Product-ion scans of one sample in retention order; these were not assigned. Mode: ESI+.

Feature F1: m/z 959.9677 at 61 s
#Mass  Abund
959.964  100
601.708  5
750.648  5
871.207  4
850.604  4
924.463  4
957.977  4
492.315  4
664.200  4
815.479  4
805.597  3

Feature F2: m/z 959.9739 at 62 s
#Mass  Abund
959.964  100
456.850  7
857.246  6
842.572  6
849.096  6
957.989  6
417.879  5
834.607  5
904.607  5
694.688  5
740.658  5
752.645  4
589.174  4

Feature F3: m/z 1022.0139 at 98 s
#Mass  Abund
943.991  100
944.990  40
101.008  13
969.792  12
139.035  11
930.226  10
386.982  10
990.009  9
625.644  9
874.129  9
519.496  9
540.988  8
873.670  8
946.973  8
753.305  8
829.727  7
946.010  5

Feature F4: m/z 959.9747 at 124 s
#Mass  Abund
959.965  100
958.024  11
480.534  9
100.999  8
820.677  8
921.953  6
957.990  5

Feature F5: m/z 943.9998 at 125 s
#Mass  Abund
943.992  100
941.021  5
643.715  5
491.552  5
793.229  5
471.696  5
777.650  4
830.599  4
839.122  4
829.613  4
940.972  4
802.753  4
829.183  4
872.053  3
895.287  3
614.889  3

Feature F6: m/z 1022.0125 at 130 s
#Mass  Abund
943.987  100
944.995  32
604.250  17
558.510  16
271.067  9
435.802  9
970.486  9
101.009  8
424.484  8
860.110  8
442.488  7
575.491  7
855.464  7
900.236  7
946.983  7
179.010  7
899.006  7
943.739  6
945.989  6
985.012  5

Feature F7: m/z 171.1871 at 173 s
#Mass  Abund
171.186  100
101.105  14
130.009  11
132.004  8
169.058  6
111.080  6
137.059  5
153.073  5
129.067  5
152.987  5
168.042  5
106.016  4
130.047  4
155.065  4
151.022  4
159.060  4
152.051  4
145.079  4
131.084  4
97.042  4
168.962  4
94.982  4

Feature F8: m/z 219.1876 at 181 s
#Mass  Abund
219.185  100
105.070  11
161.090  7
171.113  5
201.064  5
106.071  5
187.045  5
194.057  5
103.928  5
189.083  5
157.049  4
177.138  4
201.108  4
173.123  4
197.087  4
178.945  4
153.039  4
135.079  4
177.053  4
121.063  4
155.005  4
157.099  4

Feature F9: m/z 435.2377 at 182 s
#Mass  Abund
435.234  100
433.220  59
433.253  24
319.123  18
251.116  13
388.189  13
432.199  13
390.117  12
221.072  11
233.117  11
391.134  11
283.072  11
403.169  11
207.065  11
251.090  10
390.199  10
421.169  10
331.985  10
355.106  9
404.177  9
371.188  9
282.089  9

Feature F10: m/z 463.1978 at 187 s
#Mass  Abund
412.284  100
430.295  78
413.286  25
463.193  23
337.253  19
363.135  18
448.303  17
159.118  13
319.243  13
227.185  13
171.114  12
431.299  11
185.134  10
331.209  10
433.233  10
251.172  10
142.103  9
169.102  9
431.208  9
225.161  9
143.089  9
311.129  9

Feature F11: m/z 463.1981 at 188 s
#Mass  Abund
412.283  100
430.294  78
413.290  31
337.253  24
227.179  12
448.303  12
431.291  11
158.084  11
159.114  10
227.140  10
209.134  9
149.134  9
171.117  9
199.147  8
107.084  8
463.196  8
338.260  8
449.314  8
131.086  7
213.158  7
211.148  7
184.095  7

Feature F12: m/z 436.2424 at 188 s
#Mass  Abund
436.239  100
389.198  77
434.214  73
301.141  64
261.100  64
333.141  54
379.357  54
433.216  52
335.187  49
375.181  48
425.727  47
121.065  45
162.132  45
165.029  45
189.001  45
207.033  45
405.197  44
327.125  43
147.085  42
247.119  42
95.046  41
194.103  41

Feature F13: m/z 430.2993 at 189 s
#Mass  Abund
350.159  100
413.283  93
385.157  90
293.139  85
412.283  84
135.076  81
309.132  80
319.239  77
203.104  74
320.243  72
430.297  70
361.137  66
369.167  65
338.251  63
179.039  62
287.091  62
289.149  62
299.122  61
330.123  61
259.072  60
187.039  59
226.946  57

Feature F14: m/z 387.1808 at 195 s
#Mass  Abund
387.180  100
285.144  38
343.148  37
303.119  36
245.114  30
385.159  28
327.193  28
246.085  27
341.139  27
315.119  22
385.251  22
144.047  21
345.186  21
344.233  21
283.131  20
117.071  20
243.097  20
260.150  20
274.159  20
161.146  19
204.073  19
218.091  19

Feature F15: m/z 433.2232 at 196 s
#Mass  Abund
433.219  100
431.201  39
417.220  18
223.092  16
387.179  12
346.176  11
261.108  10
385.154  10
415.204  10
348.195  10
205.080  9
207.098  9
390.187  9
301.140  9
237.111  9
389.190  9
293.129  8
251.084  8
303.154  8
357.163  8
274.154  7
329.137  7

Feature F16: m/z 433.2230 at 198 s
#Mass  Abund
433.219  100
431.205  49
417.228  17
415.200  17
301.141  15
387.172  15
273.138  13
331.146  12
263.133  12
349.162  11
431.277  11
219.105  11
233.118  10
430.189  10
315.082  10
297.092  10
309.129  9
299.125  9
247.122  9
291.112  9
187.001  8
283.139  8

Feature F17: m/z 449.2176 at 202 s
#Mass  Abund
449.212  100
219.098  32
447.193  27
403.167  26
317.137  24
405.186  22
415.205  20
233.113  19
331.155  19
447.232  18
347.141  15
274.123  15
385.174  15
416.211  15
319.152  14
247.090  14
305.139  14
259.128  14
231.100  13
293.139  13
405.154  13
279.109  12

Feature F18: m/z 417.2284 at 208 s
#Mass  Abund
417.224  100
415.208  59
375.140  13
259.091  11
261.049  10
371.188  9
389.193  9
285.142  8
387.172  8
156.045  8
399.252  8
158.031  8
221.054  8
349.973  8
414.214  8
385.207  8
245.117  8
291.125  8
141.165  8
227.154  8
180.076  7
233.113  7

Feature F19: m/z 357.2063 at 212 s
#Mass  Abund
357.203  100
355.185  69
339.192  58
355.282  30
259.140  13
340.194  13
211.832  12
337.169  11
212.145  10
264.126  10
159.088  10
337.118  10
325.220  10
119.089  9
281.922  9
321.186  9
127.023  9
326.215  9
133.104  9
185.014  9
319.051  9
202.095  9

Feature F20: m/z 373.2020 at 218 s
#Mass  Abund
373.197  100
327.157  88
191.068  46
231.098  44
286.154  36
355.188  36
371.185  27
328.159  26
189.089  22
229.122  20
246.121  19
287.154  18
228.144  17
269.152  14
268.144  13
356.191  11
150.065  11
287.127  10
299.160  10
257.119  9
218.093  9
230.126  9

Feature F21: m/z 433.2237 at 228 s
#Mass  Abund
387.178  100
433.219  90
301.137  66
219.098  63
233.115  42
275.124  42
399.213  40
291.122  36
431.198  35
234.125  33
329.175  28
261.109  28
167.069  25
388.176  25
331.151  23
179.069  23
330.173  22
223.098  20
235.093  19
220.104  17
415.209  17
255.096  17

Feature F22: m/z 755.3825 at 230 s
#Mass  Abund
389.193  100
191.068  32
390.198  27
231.100  23
343.149  17
245.118  14
179.066  11
261.077  11
232.104  10
433.223  9
391.200  8
199.070  8
325.135  7
151.037  7
285.146  7
345.160  7
404.255  7
405.178  6
286.147  6
370.144  6
219.090  5
63.047  5

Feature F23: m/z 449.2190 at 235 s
#Mass  Abund
415.206  100
449.213  93
291.120  85
219.098  53
403.172  52
179.067  50
345.166  47
233.115  45
317.135  42
331.151  25
416.210  24
273.108  24
205.082  22
346.170  20
292.126  18
397.197  18
404.172  17
385.163  16
332.158  16
235.094  15
417.214  15
328.160  14

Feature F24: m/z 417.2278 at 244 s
#Mass  Abund
417.224  100
245.114  41
415.207  39
219.099  34
371.183  34
205.087  23
119.085  22
283.129  21
193.088  17
137.055  16
301.143  15
373.167  15
285.136  14
231.049  13
167.073  12
339.209  12
330.186  12
286.152  12
244.129  11
400.209  11
275.139  11
234.115  11

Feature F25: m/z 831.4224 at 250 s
#Mass  Abund
437.195  100
417.224  59
438.197  29
418.225  16
439.193  14
330.181  14
245.120  13
371.185  13
201.055  9
236.107  9
199.115  9
446.176  9
203.072  9
219.102  9
369.174  9
155.000  8
505.103  8
239.148  8
299.157  8
514.851  8
315.199  8
373.924  8

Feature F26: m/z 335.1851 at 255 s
#Mass  Abund
335.182  100
333.199  26
316.196  20
177.093  19
235.133  13
129.071  12
189.100  12
155.119  11
315.194  11
135.085  11
299.202  11
161.133  11
165.075  11
256.178  10
179.088  10
195.096  10
258.272  10
282.189  10
223.158  10
133.097  10
290.895  10
143.082  9

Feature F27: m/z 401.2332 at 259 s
#Mass  Abund
401.228  100
399.217  19
383.223  12
283.263  11
345.715  11
247.095  10
216.120  9
331.104  9
213.076  8
189.092  8
245.075  8
259.159  8
303.985  8
305.980  8
358.095  8
365.908  8
160.048  8
298.091  8
364.006  8
123.084  8
111.077  7
197.092  7

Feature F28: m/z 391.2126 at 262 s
#Mass  Abund
191.068  100
303.122  66
357.204  32
287.162  24
391.208  24
151.038  23
245.112  22
199.074  16
192.073  14
304.124  14
285.112  14
247.129  13
193.081  12
355.181  12
231.098  11
286.118  9
215.102  9
121.028  9
179.063  9
373.191  9
358.208  8
152.043  8

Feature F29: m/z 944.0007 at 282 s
#Mass  Abund
943.989  100
433.210  11
548.914  11
729.634  10
631.278  10
683.768  10
684.892  9
135.001  8
876.290  8
753.000  8
523.249  8
921.132  8
155.085  8
850.019  8
429.481  7
831.609  7
909.102  7
429.118  7
785.657  7
232.998  7
385.000  7
483.265  7

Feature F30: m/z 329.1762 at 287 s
#Mass  Abund
277.180  100
249.184  20
137.060  15
278.184  14
279.190  14
175.115  11
295.184  10
181.123  8
157.099  7
203.181  6
259.082  6
138.064  6
137.134  6
161.103  5
165.095  5
121.101  5
147.115  5
250.188  5
251.072  5
107.082  5
208.129  5
206.198  5

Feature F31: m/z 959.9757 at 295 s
#Mass  Abund
959.969  100
332.108  10
765.047  10
867.065  9
620.835  9
767.570  8
793.745  8
802.156  8
160.959  8
320.090  8
513.781  8
345.159  8
208.988  7
415.256  7
536.909  7
552.170  7
549.255  7
671.376  7
814.287  7
337.224  7
957.467  7
877.805  7

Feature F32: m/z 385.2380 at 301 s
#Mass  Abund
385.235  100
383.221  12
301.893  10
342.367  10
321.116  9
285.149  9
345.246  9
133.102  8
275.153  8
292.908  8
271.031  8
103.985  8
336.899  8
156.142  7
242.862  7
143.087  7
307.228  7
371.123  7
193.040  6
312.146  6
343.219  6
344.389  6

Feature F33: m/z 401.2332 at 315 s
#Mass  Abund
401.231  100
219.100  78
229.121  39
314.186  32
230.119  19
178.094  17
177.090  15
331.187  14
313.173  14
357.167  13
207.100  13
260.135  13
355.189  13
220.101  12
399.212  11
180.077  11
167.067  11
399.299  11
360.438  10
263.139  10
229.090  10
270.165  10

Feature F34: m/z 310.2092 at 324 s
#Mass  Abund
235.131  100
236.132  28
149.094  24
121.063  11
166.099  11
195.097  9
223.129  9
226.009  9
207.109  9
291.194  9
292.192  9
135.081  8
188.119  8
232.064  8
264.207  8
194.128  7
143.092  7
252.904  7
308.222  7
252.212  7
164.138  7
165.088  7

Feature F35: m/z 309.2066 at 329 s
#Mass  Abund
309.204  100
149.093  51
207.097  46
291.189  12
150.097  11
221.114  10
166.099  9
235.130  8
167.102  8
208.131  8
275.198  7
149.037  7
208.102  7
197.117  6
250.952  6
251.090  6
266.177  6
165.090  6
188.919  6
268.219  6
120.060  6
209.106  6

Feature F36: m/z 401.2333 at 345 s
#Mass  Abund
401.230  100
219.098  24
227.102  23
259.130  23
399.213  20
269.151  18
274.153  15
179.066  15
355.187  15
315.155  14
299.169  13
220.103  10
275.127  10
285.146  9
234.120  9
383.219  8
275.158  8
167.072  8
147.078  8
316.190  8
235.131  8
303.164  8

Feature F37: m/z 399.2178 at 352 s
#Mass  Abund
399.214  100
267.134  62
353.169  26
179.068  24
218.126  21
219.097  21
226.131  20
355.186  20
312.168  19
274.148  19
227.104  17
381.195  17
337.172  15
331.184  15
187.068  13
315.158  13
217.125  12
269.146  12
354.180  12
178.096  12
353.235  11
373.161  11

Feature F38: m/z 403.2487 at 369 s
#Mass  Abund
219.100  100
315.159  75
274.153  53
401.229  52
220.103  51
387.249  51
291.159  36
275.157  25
384.225  25
178.099  23
231.135  22
237.112  21
386.237  19
329.172  18
193.125  18
385.228  18
273.144  17
110.035  17
357.147  17
123.042  17
221.108  16
341.225  16

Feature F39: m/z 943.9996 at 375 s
#Mass  Abund
943.992  100
899.054  10
123.042  9
360.219  9
648.252  9
562.855  8
651.754  8
249.111  7
870.502  7
226.956  7
289.183  7
469.257  7
886.927  7
611.778  7
650.677  7
784.742  7
865.734  7
940.410  7
335.213  6
551.234  6
764.865  6
798.675  6

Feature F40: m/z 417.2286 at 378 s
#Mass  Abund
219.100  100
383.219  82
259.130  45
273.143  31
371.187  28
246.127  22
203.101  19
291.123  19
193.088  19
285.147  18
417.228  18
178.095  17
206.085  17
245.113  17
384.225  17
192.114  16
208.132  16
292.122  15
197.062  14
235.093  14
267.136  14
179.068  13

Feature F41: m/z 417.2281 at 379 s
#Mass  Abund
219.099  100
383.217  53
273.145  40
179.068  35
251.090  21
291.120  18
259.128  16
247.126  14
175.071  13
357.204  13
193.079  13
220.101  13
248.133  12
233.114  11
246.120  11
263.131  11
299.166  11
205.080  11
195.091  11
274.149  11
331.151  11
206.093  10

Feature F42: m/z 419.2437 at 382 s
#Mass  Abund
219.100  100
273.145  36
179.069  26
419.239  19
220.106  15
247.128  15
194.088  12
417.224  11
135.074  11
193.085  9
332.155  9
177.087  7
180.071  7
233.112  7
274.150  7
331.154  7
234.112  7
178.093  7
385.232  6
138.067  6
245.114  6
235.091  6

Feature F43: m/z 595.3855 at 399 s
#Mass  Abund
595.380  100
235.099  6
331.173  6
158.063  5
385.969  5
443.196  5
171.995  5
172.062  5
523.276  5
199.048  5
415.876  5
197.132  5
332.181  5
509.267  5
510.251  5
157.099  5
257.109  5
317.099  4
521.393  4
279.192  4
339.197  4
237.111  4

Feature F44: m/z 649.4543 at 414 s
#Mass  Abund
649.448  100
302.147  13
567.104  12
495.288  11
341.223  11
432.196  11
353.169  11
507.306  10
502.333  10
335.175  10
337.875  10
603.307  10
101.019  10
337.232  9
173.009  9
181.083  9
515.323  9
127.039  9
207.103  8
389.135  8
443.180  8
647.488  8

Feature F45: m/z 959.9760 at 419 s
#Mass  Abund
959.966  100
867.346  12
780.589  11
383.229  11
653.218  11
795.198  10
715.729  10
752.624  10
466.812  10
877.811  10
331.061  9
332.105  9
457.221  9
128.973  9
307.026  9
673.693  9
733.667  9
804.903  9
940.948  9
575.926  9
875.831  9
664.252  8

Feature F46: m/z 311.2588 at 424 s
#Mass  Abund
311.254  100
309.130  12
151.112  7
244.894  6
288.912  5
297.198  5
246.979  5
306.939  5
123.040  5
268.919  5
140.919  4
218.100  4
255.144  4
309.178  4

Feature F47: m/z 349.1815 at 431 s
#Mass  Abund
151.096  100
207.105  100
313.188  95
239.092  93
301.161  90
176.117  81
220.931  79
270.056  79
270.316  79
102.975  76
179.108  76
235.130  72
268.162  72
272.307  71
163.074  69
222.944  69
292.162  69
109.067  67
159.081  65
251.100  65
291.156  65
329.170  65

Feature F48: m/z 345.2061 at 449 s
#Mass  Abund
345.203  100
279.242  9
225.113  8
281.051  8
326.305  8
343.247  8
230.928  7
320.044  7
214.922  6
236.129  6
261.124  6
342.250  6
299.206  6
277.193  6
343.219  5

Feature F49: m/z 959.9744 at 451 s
#Mass  Abund
959.965  100
648.780  9
321.248  7
288.924  6
906.177  6
107.974  6
561.290  6
722.427  6
899.754  6
685.919  6
233.117  5
549.409  5
887.711  5
799.222  5
804.203  5
931.430  5
957.942  5
879.115  5
116.038  5
681.730  5
738.294  5
957.991  5

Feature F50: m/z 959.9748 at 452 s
#Mass  Abund
959.965  100
882.896  8
406.244  7
628.840  7
783.049  7
819.161  7
123.113  7
248.141  7
647.711  6
682.889  6
709.316  6
821.208  6
848.169  6
226.953  6
508.396  6
957.369  6
753.650  6
216.920  6
238.994  6
462.945  6
610.293  6
233.071  6

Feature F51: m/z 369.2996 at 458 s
#Mass  Abund
369.298  100
235.124  15
260.124  12
367.228  12
327.201  8
151.076  8
343.971  8
367.280  8
243.107  7
243.129  7
293.140  7
367.360  7
207.217  7
246.282  7
314.224  7
227.895  7
287.147  6

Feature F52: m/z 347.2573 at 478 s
#Mass  Abund
347.254  100
345.154  13
340.158  12
273.139  12
203.092  11
285.291  11
151.100  11
193.081  10
208.951  10
235.136  10
345.205  10
227.097  9
267.228  9
233.132  9
97.067  9
327.032  8
131.089  8
285.173  8
300.881  8
301.192  8
325.167  8
152.943  8

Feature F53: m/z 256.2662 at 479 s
#Mass  Abund
256.262  100
158.928  6
178.993  6
196.967  6
207.174  6
134.980  6
199.093  6
159.086  5
222.050  5
124.948  5
118.144  5
213.924  5
238.914  5
254.102  4
189.906  4
237.934  4
139.143  4

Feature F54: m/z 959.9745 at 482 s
#Mass  Abund
959.962  100
815.275  7
631.138  7
793.868  6
800.843  6
849.839  6
487.074  6
652.740  6
874.071  5
858.932  5
666.311  5
851.842  5
416.185  5
432.320  5
956.581  5
618.799  5
890.720  5
834.631  5
868.261  4
414.834  4

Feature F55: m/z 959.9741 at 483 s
#Mass  Abund
959.966  100
846.755  11
492.077  8
121.107  8
177.082  8
307.152  8
670.834  7
514.273  7
315.976  7
707.409  7
561.780  6
872.583  6
267.133  6
536.549  6
637.087  6
486.925  6
659.219  6
279.105  6
519.200  6
152.985  6
945.312  6
909.169  6

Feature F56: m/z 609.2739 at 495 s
#Mass  Abund
609.270  100
531.243  26
516.253  17
550.267  13
388.880  12
259.037  11
459.176  11
488.218  11
591.257  11
507.233  11
493.292  10
606.394  10
220.931  10
505.237  10
529.450  10
336.939  10
499.217  10
516.316  10
249.221  9
324.166  9
478.232  9
504.243  9

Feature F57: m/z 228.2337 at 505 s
#Mass  Abund
228.232  100
128.949  11
189.963  8
147.954  8
185.136  7
186.993  7
171.982  7
187.114  7
194.131  7
212.160  7
158.969  6
136.122  6
163.935  6
186.104  6
191.186  6
123.115  6
100.077  5
226.171  5
156.979  5
210.222  5
186.965  5
119.945  5

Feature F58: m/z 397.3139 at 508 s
#Mass  Abund
397.309  100
379.299  32
191.107  30
173.098  30
380.306  19
175.110  19
192.111  17
111.116  16
189.093  10
302.146  10
215.146  10
191.145  9
174.097  9
158.088  8
133.099  8
135.065  8
213.129  8
176.117  7
373.262  7
395.241  7
155.085  7
264.946  7

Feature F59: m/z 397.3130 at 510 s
#Mass  Abund
397.310  100
191.105  28
173.096  25
379.299  15
367.208  7
214.133  7
159.111  6
215.147  6
285.271  6
198.108  6
357.151  6
172.084  6
163.151  6
227.220  6
228.148  6
271.205  6
395.185  6
218.126  5
268.172  5
229.156  5
231.140  5
201.125  5

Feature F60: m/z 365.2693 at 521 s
#Mass  Abund
235.130  100
365.267  28
194.130  10
236.134  9
276.157  5
363.170  5
261.214  4
234.148  4
226.949  4
209.120  4
143.070  4
348.254  4
252.876  3
206.130  3
165.085  3
307.268  3
90.997  3
158.096  3
205.119  3
232.929  3
250.146  3
286.250  3

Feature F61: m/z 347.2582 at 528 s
#Mass  Abund
347.255  100
201.077  10
299.898  10
226.782  9
186.083  9
244.876  8
345.291  7
236.059  7
268.926  7
301.227  6

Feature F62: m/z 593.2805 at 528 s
#Mass  Abund
533.253  100
534.254  79
566.285  49
562.361  38
448.216  33
321.145  32
565.282  31
591.375  30
459.232  28
534.422  28
566.328  28
394.086  27
565.362  27
460.229  25
507.239  25
445.193  25
518.227  25
515.272  24
523.222  24
590.388  24
492.252  24
525.752  24

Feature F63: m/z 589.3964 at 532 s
#Mass  Abund
533.256  100
158.962  33
534.249  31
447.215  27
458.857  25
487.244  25
461.231  24
183.235  23
276.938  23
388.857  22
213.929  21
220.939  21
235.130  20
474.242  20
326.859  18
577.240  18
462.241  17
489.313  17
519.228  17
565.224  17
445.194  17
451.832  17

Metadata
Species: Cyanobacteria
Mass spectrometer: maXis
Preparation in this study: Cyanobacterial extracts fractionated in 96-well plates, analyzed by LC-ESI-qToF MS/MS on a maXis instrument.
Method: LC-ESI-qToF MS/MS, maXis
Study: Cyanobacteria
